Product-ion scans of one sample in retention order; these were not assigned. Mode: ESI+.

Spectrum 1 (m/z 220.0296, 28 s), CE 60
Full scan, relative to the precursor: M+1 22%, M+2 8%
MAIN PEAKS (20-100%) | 84.044, 68.050, 202.071, 128.035, 96.044, 128.071

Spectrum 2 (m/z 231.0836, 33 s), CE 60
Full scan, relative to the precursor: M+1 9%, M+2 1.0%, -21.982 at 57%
OTHER PEAKS (0-20%) | 70.065, 69.033, 95.049, 91.054, 67.054, 79.054, 118.974, 105.045
MAIN PEAKS (20-100%) | 231.084

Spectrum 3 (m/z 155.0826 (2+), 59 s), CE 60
OTHER PEAKS (0-20%) | 73.065, 165.043, 128.059, 101.044, 74.020, 55.054, 67.054, 64.927, 129.022, 119.556, 89.025, 62.002, 98.031, 101.036, 110.551, 81.070
MAIN PEAKS (20-100%) | 119.054, 110.049, 56.965, 83.025, 92.031, 147.033

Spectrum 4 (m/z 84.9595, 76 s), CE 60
OTHER PEAKS (0-20%) | 56.965, 84.960, 67.054
MAIN PEAKS (20-100%) | 57.034, 55.018

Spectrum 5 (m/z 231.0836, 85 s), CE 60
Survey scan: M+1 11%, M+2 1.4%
OTHER PEAKS (0-20%) | 91.054, 119.019, 95.049, 131.019, 141.001, 185.042, 147.014, 115.054, 127.935, 87.878, 69.070, 81.034
MAIN PEAKS (20-100%) | 231.084

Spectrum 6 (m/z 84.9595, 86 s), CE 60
OTHER PEAKS (0-20%) | 84.960, 67.054
MAIN PEAKS (20-100%) | 57.034, 55.018, 56.965

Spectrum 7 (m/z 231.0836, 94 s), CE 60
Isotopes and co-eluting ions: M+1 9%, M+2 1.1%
OTHER PEAKS (0-20%) | 95.049, 119.019, 91.054, 79.054, 185.043, 69.070, 105.044, 131.018, 188.925, 107.049, 207.933, 170.915, 55.977, 55.055, 128.061, 100.076, 63.064, 57.070, 56.965, 67.092
MAIN PEAKS (20-100%) | 231.084

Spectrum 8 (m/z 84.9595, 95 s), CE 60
OTHER PEAKS (0-20%) | 56.965, 84.960, 67.054
MAIN PEAKS (20-100%) | 57.034, 55.018

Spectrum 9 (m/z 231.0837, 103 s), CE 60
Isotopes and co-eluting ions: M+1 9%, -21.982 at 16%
OTHER PEAKS (0-20%) | 188.925, 95.049, 105.045, 119.019, 91.055, 101.009, 69.070, 167.110, 205.061, 107.050, 165.189, 79.054, 81.070
MAIN PEAKS (20-100%) | 231.084

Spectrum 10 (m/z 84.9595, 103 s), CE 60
OTHER PEAKS (0-20%) | 84.960
MAIN PEAKS (20-100%) | 57.034, 55.018, 56.965

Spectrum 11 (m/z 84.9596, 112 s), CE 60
OTHER PEAKS (0-20%) | 84.960, 67.054
MAIN PEAKS (20-100%) | 57.034, 55.018, 56.965

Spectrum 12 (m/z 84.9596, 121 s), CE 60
OTHER PEAKS (0-20%) | 84.960
MAIN PEAKS (20-100%) | 57.034, 55.018, 56.965

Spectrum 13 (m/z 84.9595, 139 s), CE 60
OTHER PEAKS (0-20%) | 67.054
MAIN PEAKS (20-100%) | 57.034, 55.018, 56.965, 84.960

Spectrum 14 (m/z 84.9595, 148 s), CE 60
OTHER PEAKS (0-20%) | 67.054
MAIN PEAKS (20-100%) | 57.034, 55.018, 56.965, 84.960

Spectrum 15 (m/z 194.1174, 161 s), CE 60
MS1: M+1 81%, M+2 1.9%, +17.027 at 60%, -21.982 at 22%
OTHER PEAKS (0-20%) | 116.972, 176.107, 117.980, 79.054, 105.045, 95.049, 53.939, 91.054, 89.960, 57.935, 58.943, 121.089, 77.039, 138.091, 117.955, 134.957, 88.952
MAIN PEAKS (20-100%) | 135.044, 107.049, 194.118, 58.065, 148.112

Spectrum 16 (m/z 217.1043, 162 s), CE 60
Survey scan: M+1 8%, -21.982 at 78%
OTHER PEAKS (0-20%) | 111.044, 55.054, 174.985, 172.992, 91.054, 116.972, 95.050, 188.926, 155.070, 79.054, 129.070, 158.989, 159.033, 84.959, 95.086, 56.965, 69.070, 202.963, 173.081, 173.006, 83.049
MAIN PEAKS (20-100%) | 217.105

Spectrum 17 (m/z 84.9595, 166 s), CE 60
OTHER PEAKS (0-20%) | 67.054
MAIN PEAKS (20-100%) | 57.034, 56.965, 55.018, 84.960

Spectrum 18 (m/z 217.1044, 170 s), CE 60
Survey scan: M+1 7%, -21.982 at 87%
OTHER PEAKS (0-20%) | 83.049, 55.054, 91.054, 67.054, 128.013, 81.070, 95.049, 111.044, 163.039, 79.054, 69.070, 161.012, 173.081, 69.033, 116.972, 97.065, 145.064, 143.001, 165.880, 71.049
MAIN PEAKS (20-100%) | 217.105

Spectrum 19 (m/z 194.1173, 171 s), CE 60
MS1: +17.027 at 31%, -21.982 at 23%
OTHER PEAKS (0-20%) | 176.107, 79.054, 95.049, 117.980, 116.972, 91.054, 103.054, 105.045, 120.081, 138.091, 106.065, 130.058, 77.039, 124.075, 53.939, 163.039, 93.070
MAIN PEAKS (20-100%) | 135.044, 194.118, 107.049, 148.112, 58.065

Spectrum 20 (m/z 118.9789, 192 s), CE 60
OTHER PEAKS (0-20%) | 68.982, 56.942, 72.937, 90.948, 104.964, 59.069, 60.076, 92.050, 65.039, 58.065, 59.930, 91.024, 73.028, 86.956, 55.934, 102.947, 109.035, 86.964, 108.958
MAIN PEAKS (20-100%) | 105.003, 86.993, 91.054

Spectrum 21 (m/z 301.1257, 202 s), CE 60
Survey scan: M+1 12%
OTHER PEAKS (0-20%) | 133.101, 111.117, 102.031, 162.020, 191.831, 200.006, 67.054, 125.037
MAIN PEAKS (20-100%) | 301.126

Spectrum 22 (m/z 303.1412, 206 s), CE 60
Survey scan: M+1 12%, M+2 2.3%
OTHER PEAKS (0-20%) | 57.070, 95.086, 73.028, 276.033, 71.085, 55.054, 80.965, 61.923
MAIN PEAKS (20-100%) | 303.142

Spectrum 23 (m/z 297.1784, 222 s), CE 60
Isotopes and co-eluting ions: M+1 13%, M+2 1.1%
OTHER PEAKS (0-20%) | 297.179, 98.975, 116.986, 146.996, 56.965, 128.986, 110.975, 84.960, 189.007, 267.000, 95.086, 81.070, 67.054, 79.054, 93.070, 69.070, 170.996, 57.070, 283.030, 134.996, 55.054
MAIN PEAKS (20-100%) | 265.153

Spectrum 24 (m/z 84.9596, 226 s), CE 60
OTHER PEAKS (0-20%) | 67.054
MAIN PEAKS (20-100%) | 56.965, 57.034, 55.018, 84.960

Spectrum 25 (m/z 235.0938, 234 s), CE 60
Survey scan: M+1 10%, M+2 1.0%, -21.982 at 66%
OTHER PEAKS (0-20%) | 57.070, 203.053, 56.965, 91.054, 95.086, 84.959, 67.054, 119.085, 93.070, 69.033, 86.097, 95.049, 179.108, 81.070, 79.054, 107.049, 192.058, 117.034, 128.015
MAIN PEAKS (20-100%) | 235.094

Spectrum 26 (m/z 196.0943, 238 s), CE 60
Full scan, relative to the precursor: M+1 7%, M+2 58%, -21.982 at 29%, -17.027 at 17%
OTHER PEAKS (0-20%) | 72.937, 123.945, 90.042, 105.935, 136.048, 56.942, 73.945, 136.953, 118.943, 125.961, 89.039, 118.037, 146.032, 104.963
MAIN PEAKS (20-100%) | 55.935, 91.956, 90.948, 149.961, 119.951, 164.042, 167.972, 196.095

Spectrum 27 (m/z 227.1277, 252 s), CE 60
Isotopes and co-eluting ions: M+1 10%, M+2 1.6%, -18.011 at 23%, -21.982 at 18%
OTHER PEAKS (0-20%) | 121.101, 109.065, 169.086, 149.096, 105.070, 79.054, 81.070, 91.054, 95.049, 93.070, 67.054, 107.086, 163.112, 135.080, 97.065, 191.107, 95.085, 111.044, 145.101, 55.054
MAIN PEAKS (20-100%) | 227.126, 123.080

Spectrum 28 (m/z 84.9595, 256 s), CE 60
OTHER PEAKS (0-20%) | 67.054
MAIN PEAKS (20-100%) | 56.965, 57.034, 84.960, 55.018

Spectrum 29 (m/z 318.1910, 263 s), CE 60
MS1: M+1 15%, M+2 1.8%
MAIN PEAKS (20-100%) | 74.097, 57.070, 169.981, 113.881, 87.019, 73.075, 73.919

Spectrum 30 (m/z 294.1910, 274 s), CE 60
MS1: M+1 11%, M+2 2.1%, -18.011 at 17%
MAIN PEAKS (20-100%) | 97.065, 123.081, 200.115, 84.960, 69.033, 91.054, 99.044, 55.935, 101.061, 93.070, 145.117, 61.032, 95.049

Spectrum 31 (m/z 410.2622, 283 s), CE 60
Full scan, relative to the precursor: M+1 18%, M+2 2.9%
MAIN PEAKS (20-100%) | 378.237, 410.263

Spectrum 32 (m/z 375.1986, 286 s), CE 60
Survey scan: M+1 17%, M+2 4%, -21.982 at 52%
OTHER PEAKS (0-20%) | 93.799
MAIN PEAKS (20-100%) | 375.199

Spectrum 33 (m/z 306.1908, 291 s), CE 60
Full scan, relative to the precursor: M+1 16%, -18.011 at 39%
MAIN PEAKS (20-100%) | 97.065, 91.054, 204.242, 69.070, 105.035, 97.891, 155.103, 56.965, 119.881, 72.907, 60.028

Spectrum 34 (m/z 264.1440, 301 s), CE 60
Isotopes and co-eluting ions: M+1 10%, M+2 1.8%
MAIN PEAKS (20-100%) | 91.054, 91.115, 78.026, 59.919

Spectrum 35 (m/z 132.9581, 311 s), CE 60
OTHER PEAKS (0-20%) | 68.982, 56.942, 72.937, 90.948, 105.070, 104.963, 91.024, 69.034, 122.974, 118.967, 59.930, 97.029, 73.028, 91.054, 128.020, 77.008, 57.034, 71.013
MAIN PEAKS (20-100%) | 105.003, 86.993, 119.019, 123.014

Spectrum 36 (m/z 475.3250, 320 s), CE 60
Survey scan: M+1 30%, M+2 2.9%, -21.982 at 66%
OTHER PEAKS (0-20%) | 457.315
MAIN PEAKS (20-100%) | 475.326

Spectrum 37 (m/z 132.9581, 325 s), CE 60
OTHER PEAKS (0-20%) | 68.982, 56.942, 90.948, 105.070, 72.937, 104.963, 91.024, 69.034, 91.054, 59.930, 73.029, 118.967, 109.035, 122.974, 108.958, 101.008, 57.034, 128.019
MAIN PEAKS (20-100%) | 105.003, 86.993, 119.019, 123.014

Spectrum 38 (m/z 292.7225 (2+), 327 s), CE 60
OTHER PEAKS (0-20%) | 96.081, 69.070, 79.054, 453.342, 209.165, 322.250, 113.107, 340.259, 97.065, 227.175, 435.333, 228.160, 115.095, 91.462, 132.102, 55.054, 67.054, 226.192, 84.960
MAIN PEAKS (20-100%) | 114.091

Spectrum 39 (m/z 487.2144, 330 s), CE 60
OTHER PEAKS (0-20%) | 333.079, 335.097, 61.028, 73.028, 85.028, 185.069, 69.033
MAIN PEAKS (20-100%) | 487.215, 185.042, 325.032, 324.024

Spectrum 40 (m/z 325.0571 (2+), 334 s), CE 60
OTHER PEAKS (0-20%) | 209.078, 93.037, 395.028, 359.009, 91.462, 98.976, 67.054, 529.723, 83.049, 533.028, 237.108, 585.453, 91.054, 307.668, 157.491
MAIN PEAKS (20-100%) | 251.090, 377.019, 303.051, 85.028, 123.042, 56.965, 71.049

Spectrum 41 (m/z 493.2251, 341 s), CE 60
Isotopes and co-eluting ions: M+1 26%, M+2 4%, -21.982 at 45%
OTHER PEAKS (0-20%) | 331.174
MAIN PEAKS (20-100%) | 493.226

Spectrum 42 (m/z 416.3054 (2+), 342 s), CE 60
OTHER PEAKS (0-20%) | 79.054, 69.070, 96.081, 294.708, 605.438, 227.176, 492.352, 303.220, 571.386, 407.300, 718.520, 458.299, 408.295, 113.108, 97.065, 701.489, 209.165
MAIN PEAKS (20-100%) | 114.091, 416.306, 351.251, 407.794, 359.764

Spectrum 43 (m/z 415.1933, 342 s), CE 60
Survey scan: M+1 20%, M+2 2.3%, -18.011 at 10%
OTHER PEAKS (0-20%) | 267.121, 209.079, 253.142, 123.041
MAIN PEAKS (20-100%) | 415.194

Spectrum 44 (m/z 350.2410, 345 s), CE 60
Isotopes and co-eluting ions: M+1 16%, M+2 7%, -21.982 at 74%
OTHER PEAKS (0-20%) | 91.054
MAIN PEAKS (20-100%) | 350.242

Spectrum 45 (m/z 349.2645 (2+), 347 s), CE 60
OTHER PEAKS (0-20%) | 96.081, 69.070, 79.054, 209.165, 113.107, 566.428, 453.344, 322.249, 228.160, 227.175, 97.065, 435.333, 132.102, 115.095, 340.259, 452.359, 339.276, 226.191, 67.054, 548.418
MAIN PEAKS (20-100%) | 114.091

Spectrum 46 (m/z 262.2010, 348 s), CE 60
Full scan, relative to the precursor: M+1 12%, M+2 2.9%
MAIN PEAKS (20-100%) | 121.102, 167.108, 107.086, 139.112, 93.070, 55.935, 67.054, 91.054, 56.965, 248.006

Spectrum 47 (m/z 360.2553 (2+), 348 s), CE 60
OTHER PEAKS (0-20%) | 295.201, 69.070, 96.081, 79.054, 360.256, 606.419, 493.336, 303.714, 571.384, 697.523, 228.160, 584.440, 567.415, 227.175, 588.407, 97.065, 352.244, 113.107, 351.251, 132.102
MAIN PEAKS (20-100%) | 114.091, 351.743

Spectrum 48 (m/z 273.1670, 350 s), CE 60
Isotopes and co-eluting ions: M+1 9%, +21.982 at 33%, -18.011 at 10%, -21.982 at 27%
OTHER PEAKS (0-20%) | 84.960, 81.070, 105.070, 91.054, 93.070, 56.965, 83.086, 95.086, 67.054, 172.202, 55.054, 97.889, 57.025, 85.028, 57.070
MAIN PEAKS (20-100%) | 273.167

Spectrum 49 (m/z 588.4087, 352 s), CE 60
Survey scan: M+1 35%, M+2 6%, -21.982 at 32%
OTHER PEAKS (0-20%) | 570.400
MAIN PEAKS (20-100%) | 588.411

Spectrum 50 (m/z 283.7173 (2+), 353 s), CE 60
OTHER PEAKS (0-20%) | 96.081, 69.070, 79.054, 113.107, 209.165, 322.249, 453.344, 435.333, 97.065, 228.159, 115.095, 340.259, 227.175, 226.191, 323.230, 67.054, 55.054
MAIN PEAKS (20-100%) | 114.091

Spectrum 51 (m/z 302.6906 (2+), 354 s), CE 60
OTHER PEAKS (0-20%) | 96.081, 293.686, 69.070, 237.144, 56.965, 79.054, 228.139, 188.060, 262.170, 180.601, 275.675, 265.122, 55.054, 189.607, 170.048, 284.681, 214.633, 266.669, 360.196, 84.960, 283.133
MAIN PEAKS (20-100%) | 302.691

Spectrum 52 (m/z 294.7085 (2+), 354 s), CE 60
OTHER PEAKS (0-20%) | 69.070, 285.698, 566.426, 79.054, 137.057, 229.155, 235.131, 237.110, 84.960, 55.054, 209.165, 362.237, 286.197, 548.416, 220.150, 138.065, 113.107
MAIN PEAKS (20-100%) | 114.091, 475.325, 96.081, 123.042, 181.084

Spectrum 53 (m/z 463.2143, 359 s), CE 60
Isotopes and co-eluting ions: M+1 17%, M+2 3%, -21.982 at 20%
OTHER PEAKS (0-20%) | 301.071, 258.053, 286.048, 229.050, 153.019, 257.046, 331.173, 333.862, 265.156, 86.071
MAIN PEAKS (20-100%) | 463.215

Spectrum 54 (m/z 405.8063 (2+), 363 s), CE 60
OTHER PEAKS (0-20%) | 96.081, 69.070, 79.054, 209.165, 113.107, 228.159, 566.428, 453.344, 322.249, 227.175, 132.102, 452.360, 97.065, 679.512, 565.444, 435.333, 341.243, 115.095, 339.275, 226.191, 245.186
MAIN PEAKS (20-100%) | 114.091

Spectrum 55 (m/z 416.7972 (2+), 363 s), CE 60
OTHER PEAKS (0-20%) | 69.070, 79.054, 360.256, 606.420, 407.792, 295.201, 228.159, 719.505, 571.383, 227.176, 588.410, 408.787, 493.336, 209.165, 303.714, 97.065, 352.244
MAIN PEAKS (20-100%) | 114.091, 408.285, 416.798, 351.743, 96.081

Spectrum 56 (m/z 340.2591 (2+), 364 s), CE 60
OTHER PEAKS (0-20%) | 96.081, 69.070, 548.417, 435.333, 79.054, 125.096, 55.054, 97.101, 143.107, 83.086, 228.159, 85.028, 97.065, 132.102, 113.107, 115.094, 434.352, 209.165, 322.249, 549.423, 67.054
MAIN PEAKS (20-100%) | 114.091

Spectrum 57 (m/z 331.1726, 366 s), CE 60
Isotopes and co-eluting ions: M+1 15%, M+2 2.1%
OTHER PEAKS (0-20%) | 82.793
MAIN PEAKS (20-100%) | 331.173

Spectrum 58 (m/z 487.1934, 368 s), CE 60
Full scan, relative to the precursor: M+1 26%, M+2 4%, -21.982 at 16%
OTHER PEAKS (0-20%) | 443.227, 441.164, 457.185, 382.134, 104.992, 123.042, 132.924, 104.937, 100.061
MAIN PEAKS (20-100%) | 419.190, 412.150

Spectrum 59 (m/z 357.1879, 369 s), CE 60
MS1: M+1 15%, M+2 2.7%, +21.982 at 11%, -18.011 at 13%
OTHER PEAKS (0-20%) | 137.059, 114.092, 203.051, 91.054, 67.054, 250.898, 61.068
MAIN PEAKS (20-100%) | 357.189

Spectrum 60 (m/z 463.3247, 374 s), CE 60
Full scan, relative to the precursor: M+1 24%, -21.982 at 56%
OTHER PEAKS (0-20%) | 51.481, 51.478, 115.830
MAIN PEAKS (20-100%) | 463.326

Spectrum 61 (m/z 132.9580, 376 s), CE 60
OTHER PEAKS (0-20%) | 68.982, 72.937, 56.942, 105.070, 90.948, 59.930, 91.024, 104.963, 118.967, 91.054, 69.033, 77.008, 109.035, 128.019, 101.008, 122.974, 73.028, 79.054
MAIN PEAKS (20-100%) | 105.003, 86.993, 119.019, 123.014

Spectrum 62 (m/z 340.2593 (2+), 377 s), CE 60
OTHER PEAKS (0-20%) | 96.081, 69.070, 79.054, 113.107, 209.164, 322.248, 97.065, 228.159, 566.427, 453.343, 435.332, 115.094, 226.191, 436.316, 227.175, 67.054, 68.049
MAIN PEAKS (20-100%) | 114.091

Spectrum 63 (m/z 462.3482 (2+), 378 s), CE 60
OTHER PEAKS (0-20%) | 69.070, 79.054, 209.165, 228.159, 113.107, 227.175, 566.430, 565.443, 679.514, 341.243, 322.249, 453.343, 97.065, 452.360, 132.102, 678.527, 245.186, 226.191, 115.095, 340.259
MAIN PEAKS (20-100%) | 114.091, 96.081

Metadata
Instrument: Thermo Q Exactive Orbitrap
This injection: run type: pooled QC; method: positive mode, data-dependent top5 MS2; material: Plant; chromatography: Reversed phase; ACQUITY UPLC BEH C18 (100 x 2.1mm,1.7um)
Data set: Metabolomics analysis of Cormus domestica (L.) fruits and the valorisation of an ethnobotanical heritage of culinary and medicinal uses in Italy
